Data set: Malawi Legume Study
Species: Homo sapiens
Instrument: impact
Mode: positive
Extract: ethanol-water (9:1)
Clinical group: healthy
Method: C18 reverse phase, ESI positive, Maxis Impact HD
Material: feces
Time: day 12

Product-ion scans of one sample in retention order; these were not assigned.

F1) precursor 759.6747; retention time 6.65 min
strong (>30%): 391.331 184.075
medium (5-30%): 392.336
weak (<5%): 718.619 714.831 706.791 686.531 605.249 575.708 490.810 421.244 393.346 391.163 234.129 186.083 185.083 177.115 124.998

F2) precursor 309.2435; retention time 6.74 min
strong (>30%): 309.240
medium (5-30%): 307.235 303.189 303.159 249.142 181.106 107.996 88.928 87.050
weak (<5%): 305.308 283.095 269.247 266.196 227.070 204.887 142.136 96.082 95.086

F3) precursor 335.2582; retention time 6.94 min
strong (>30%): 335.258
medium (5-30%): 333.277 329.202 321.763 316.134 315.204 312.754 312.191 311.177 300.972 293.181 276.167 263.118 232.069 225.076 188.076 184.072 149.042

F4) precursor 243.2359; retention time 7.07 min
strong (>30%): 243.232
medium (5-30%): 202.968 178.994 153.134 135.119 125.094 117.083 112.121 105.072 103.074 101.059 99.123 99.106 95.078 89.059 87.103 85.102 83.083

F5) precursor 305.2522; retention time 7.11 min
strong (>30%): 305.251
medium (5-30%): 269.225 236.185 233.139 223.171 209.163 207.138 205.200 200.109 191.156 147.116 137.132 135.119 120.986 97.075 95.085 89.031 81.069

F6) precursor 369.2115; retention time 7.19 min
strong (>30%): 367.271 367.226 324.325 313.944 312.133 287.137 268.286 260.088 244.101 231.092 173.046 167.112 147.118 136.083 133.970 133.096 127.092 96.921

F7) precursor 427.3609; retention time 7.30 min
strong (>30%): 427.359 165.090
medium (5-30%): 425.278 333.088 273.186 227.171 206.125 205.150 205.122 191.109 184.119 177.096 166.096 151.115 137.099 120.081 119.082 85.028

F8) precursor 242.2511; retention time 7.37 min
strong (>30%): 242.250
medium (5-30%): 227.116 224.238 201.185 198.095 168.064 95.085 84.081 83.086
weak (<5%): 119.087

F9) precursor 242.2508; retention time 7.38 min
strong (>30%): 242.285 242.249
weak (<5%): 242.208 240.942

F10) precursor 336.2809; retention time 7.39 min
strong (>30%): 336.279
medium (5-30%): 334.769 334.291 317.311 312.246 284.262 241.222 215.146 205.149 204.139 196.142 187.136 176.129 168.016 149.118 149.012 131.006 85.028

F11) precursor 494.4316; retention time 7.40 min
strong (>30%): 337.290 336.783 336.282 335.274 205.150
medium (5-30%): 491.292 355.252 338.267 335.779 334.773 299.237 236.171 204.144 187.142 169.110 167.023 121.104 98.985

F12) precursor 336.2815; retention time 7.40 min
strong (>30%): 336.282 196.144
medium (5-30%): 334.777 334.269 321.303 319.167 318.310 317.304 296.331 283.287 224.152 205.912 187.132 149.015 130.999 121.104 121.027 86.106

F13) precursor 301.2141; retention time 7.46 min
strong (>30%): 301.213
medium (5-30%): 276.264 258.252 240.243
weak (<5%): 299.158 282.284 277.264 259.263 244.895 238.819 138.134 136.118 103.061 97.099 95.079 90.058 82.074 81.070

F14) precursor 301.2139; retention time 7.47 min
strong (>30%): 301.214 258.255
medium (5-30%): 284.296 282.271 276.264 259.258 257.248 241.244 240.241 184.105 164.146 160.139 145.122 141.069 113.101 109.100 85.099 82.073

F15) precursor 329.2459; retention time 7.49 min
strong (>30%): 329.242
medium (5-30%): 327.204 313.253 295.239 270.285 255.087 239.260 213.163 209.122 207.137 192.179 181.132 181.115 175.147 151.112 145.101 138.090 83.080

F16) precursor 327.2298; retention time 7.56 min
strong (>30%): 327.230
medium (5-30%): 266.257
weak (<5%): 286.986 284.272 283.261 267.263 265.262 248.249 247.257 210.196 195.172 167.143 154.133 149.133 140.118 139.104 125.099 116.077

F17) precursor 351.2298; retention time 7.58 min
strong (>30%): 351.229
medium (5-30%): 349.275 349.172 155.012 137.127 128.998 110.100
weak (<5%): 331.300 312.780 291.131 264.253 246.233 223.100 216.923 184.074 151.099 131.090 95.087

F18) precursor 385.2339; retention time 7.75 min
strong (>30%): 385.237
medium (5-30%): 369.395 369.367 368.338 338.343 322.970 315.231 313.139 303.159 300.356 230.234 201.167 185.079 177.167 175.146 161.130 144.099 116.068

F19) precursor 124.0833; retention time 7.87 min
strong (>30%): 124.087
weak (<5%): 116.972 115.965 101.948

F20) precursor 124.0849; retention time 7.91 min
strong (>30%): 124.088
weak (<5%): 107.057 83.061

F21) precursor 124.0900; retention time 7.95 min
strong (>30%): 124.087
medium (5-30%): 123.090

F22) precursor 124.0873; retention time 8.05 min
strong (>30%): 124.087
medium (5-30%): 83.058

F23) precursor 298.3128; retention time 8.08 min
strong (>30%): 298.315
medium (5-30%): 282.284 282.160 277.908 259.094 253.249 215.170 187.114 123.115 99.081 97.101 85.028 83.085
weak (<5%): 256.814 233.159 212.127 138.038 111.107

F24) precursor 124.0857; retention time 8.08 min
strong (>30%): 124.087
weak (<5%): 116.974 107.062 83.062 81.071

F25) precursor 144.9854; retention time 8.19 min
strong (>30%): 144.982 121.967
medium (5-30%): 131.963 122.967 122.031 120.967 104.046
weak (<5%): 129.029

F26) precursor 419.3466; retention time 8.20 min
strong (>30%): 419.349
medium (5-30%): 417.301 370.151 360.921 357.196 351.707 347.795 324.798 266.909 266.036 251.085 242.851 223.958 216.929 187.069 175.117 109.030 80.949

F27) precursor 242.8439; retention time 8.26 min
strong (>30%): 226.178 184.888 162.903 136.115 116.967 107.966 86.114 85.100

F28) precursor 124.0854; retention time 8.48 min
strong (>30%): 124.087
weak (<5%): 115.963 83.059

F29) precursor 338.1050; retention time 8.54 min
strong (>30%): 336.223 327.918 290.887 250.081 184.891 168.151 114.060

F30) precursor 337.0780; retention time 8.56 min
strong (>30%): 331.848 321.332 242.855 223.122 203.058 202.914 202.169 190.094 184.079 168.870 161.075 149.010 148.098 97.102

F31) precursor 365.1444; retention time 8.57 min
strong (>30%): 365.140
medium (5-30%): 363.178 349.225 321.862 308.906 304.191 229.113 226.951 210.878 90.978
weak (<5%): 218.024 207.068 158.965

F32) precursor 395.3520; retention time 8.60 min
strong (>30%): 395.351
medium (5-30%): 393.204 378.320 337.243 327.001 326.776 235.068 226.944 207.104 205.199 190.094 158.954 135.119 108.989 107.085 90.975
weak (<5%): 393.419 255.058

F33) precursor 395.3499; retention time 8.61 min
strong (>30%): 395.350
medium (5-30%): 380.084 227.182 226.956 184.883 158.963 151.021 95.087 90.978
weak (<5%): 393.284 393.149 378.137 321.149 275.160 250.145 202.869 155.014 140.076

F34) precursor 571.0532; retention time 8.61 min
strong (>30%): 571.051
medium (5-30%): 568.573 554.540 553.546 552.539 551.555 550.502 534.518 515.364 457.121 386.759 313.208 281.960 270.277 180.982 169.033 151.155 95.077

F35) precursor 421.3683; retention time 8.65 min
strong (>30%): 421.365
medium (5-30%): 419.266 365.342 361.074 354.801 299.096 295.307 284.816 267.208 252.881 216.926 209.088 158.967 150.025 146.980 127.147 90.976 82.944

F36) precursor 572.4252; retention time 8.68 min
strong (>30%): 570.718 504.442
medium (5-30%): 570.389 569.556 568.151 561.376 506.467 505.435 484.352 425.726 407.054 366.134 336.932 307.097 284.774 252.886 184.890 101.096

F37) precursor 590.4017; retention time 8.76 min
strong (>30%): 588.549 587.550
medium (5-30%): 590.404 587.490 465.228 343.163 310.311 301.153 267.168 264.275 184.886 158.967 117.094
weak (<5%): 572.456 348.260 284.821 198.960 136.074

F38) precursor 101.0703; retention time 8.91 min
strong (>30%): 101.071
medium (5-30%): 83.084

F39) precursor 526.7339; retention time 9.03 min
strong (>30%): 190.904
medium (5-30%): 524.603 524.324 523.599 523.337 496.827 446.710 369.220 358.981 312.251 284.813 243.123 208.913 206.920 184.890 182.887 157.032 87.046

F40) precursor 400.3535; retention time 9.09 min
strong (>30%): 400.358
medium (5-30%): 388.760 314.297 296.159 285.739 284.818 259.125 255.150 248.250 226.166 209.914 191.062 190.903 190.879 176.987 174.138 160.112 89.058

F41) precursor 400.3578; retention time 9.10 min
strong (>30%): 400.356
medium (5-30%): 398.365 398.268 398.128 389.222 380.756 353.792 328.746 290.341 284.818 273.161 198.042 190.908 184.890 182.893 166.961 135.001 126.099

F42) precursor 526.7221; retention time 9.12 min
strong (>30%): 190.902
medium (5-30%): 524.497 524.334 523.604 509.436 507.486 506.506 352.824 320.867 284.903 252.889 252.281 231.209 208.908 191.909 184.886 90.978 80.946

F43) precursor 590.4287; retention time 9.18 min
strong (>30%): 588.550 587.551 532.476
medium (5-30%): 588.388 587.472 533.467 532.357 232.918 80.949
weak (<5%): 588.466 586.289 365.121 354.812 353.791 326.953 320.881 184.891 158.966

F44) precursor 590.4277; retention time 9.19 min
strong (>30%): 588.554 587.550 532.466
medium (5-30%): 590.428 587.485 533.481 533.436 190.902 80.947
weak (<5%): 584.544 420.896 418.975 362.793 352.801 253.129 208.876 181.097 82.946

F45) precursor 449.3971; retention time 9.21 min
strong (>30%): 449.393
medium (5-30%): 447.317 378.975 376.762 338.852 300.821 270.314 262.799 244.844 242.845 226.958 216.915 200.102 187.006 184.890 146.048 97.103 90.977

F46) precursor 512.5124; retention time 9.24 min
strong (>30%): 492.477 264.267
medium (5-30%): 510.283 494.501 493.479 474.472 471.099 412.243 320.880 288.294 270.281 270.184 265.269 252.266 236.240 217.104 216.924 184.892

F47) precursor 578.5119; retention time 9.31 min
strong (>30%): 578.508
medium (5-30%): 576.509 575.415
weak (<5%): 576.329 530.855 506.948 495.820 491.191 342.868 311.323 295.231 290.818 266.284 243.944 226.954 187.051 186.024 184.887

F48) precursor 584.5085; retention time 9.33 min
strong (>30%): 584.511 582.367
medium (5-30%): 582.873 582.474 582.293 564.520 540.202 344.791 299.263 284.259 283.273 265.255 264.269 250.865 200.953 190.896 113.122 80.950

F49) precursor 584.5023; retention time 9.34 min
strong (>30%): 584.497 582.367
medium (5-30%): 582.863 565.179 559.869 512.341 451.853 378.994 341.000 302.103 300.294 285.255 283.272 254.106 248.861 201.087 158.963 80.946

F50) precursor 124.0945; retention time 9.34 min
strong (>30%): 116.971 107.062 83.060
medium (5-30%): 84.058

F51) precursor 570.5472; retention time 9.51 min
strong (>30%): 570.542 552.533 284.292 280.303
medium (5-30%): 568.574 553.543 552.484 549.254 532.262 531.270 333.001 323.009 298.308 283.286 272.289 268.263 187.091 97.105

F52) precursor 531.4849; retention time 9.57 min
strong (>30%): 531.487 226.950
medium (5-30%): 158.962 90.978
weak (<5%): 529.429 528.971 487.346 463.203 452.796 366.175 363.129 346.785 336.230 243.008 184.891 140.974 104.990 90.962

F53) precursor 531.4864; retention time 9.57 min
strong (>30%): 531.487 226.953
medium (5-30%): 158.963 90.976
weak (<5%): 529.278 528.513 521.552 510.533 426.967 366.906 362.924 234.898 228.880 221.100 195.111 192.909 132.965 107.974

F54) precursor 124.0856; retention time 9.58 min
strong (>30%): 124.087
weak (<5%): 105.953 96.056 83.059

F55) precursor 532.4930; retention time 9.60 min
strong (>30%): 532.491 226.952 158.966 90.978
medium (5-30%): 529.409 395.078 353.306 264.268 252.169 237.161 209.186 158.933 122.984
weak (<5%): 511.518 444.351 404.440 254.256 169.005

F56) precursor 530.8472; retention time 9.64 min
strong (>30%): 226.953 158.965 90.978
medium (5-30%): 489.017 486.883 392.881 391.172 362.921 294.878 228.956 190.971 189.056 171.032 158.944
weak (<5%): 307.005 294.938 264.267 192.905

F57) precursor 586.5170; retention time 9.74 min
strong (>30%): 586.521 584.562 566.551
medium (5-30%): 583.861 567.546 565.565 548.536 537.395 516.992 507.329 416.999 317.325 299.312 298.314 268.302 264.265 257.321 226.956

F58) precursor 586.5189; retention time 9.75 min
strong (>30%): 586.518
medium (5-30%): 584.560 566.553 298.309
weak (<5%): 583.894 570.550 567.557 549.539 548.552 340.313 316.323 305.258 301.001 281.306 268.266 264.276 129.072 109.101

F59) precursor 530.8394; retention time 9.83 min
strong (>30%): 226.953 158.965
medium (5-30%): 510.959 487.020 452.980 396.982 362.945 311.893 294.905 265.275 264.266 233.147 232.926 227.957 226.897 209.077 191.063 90.976

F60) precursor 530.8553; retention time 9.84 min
strong (>30%): 226.950 90.977
medium (5-30%): 530.848 529.012 528.844 528.511 502.083 315.975 298.856 294.935 271.177 264.263 264.246 256.972 227.953 191.008 176.996 158.964
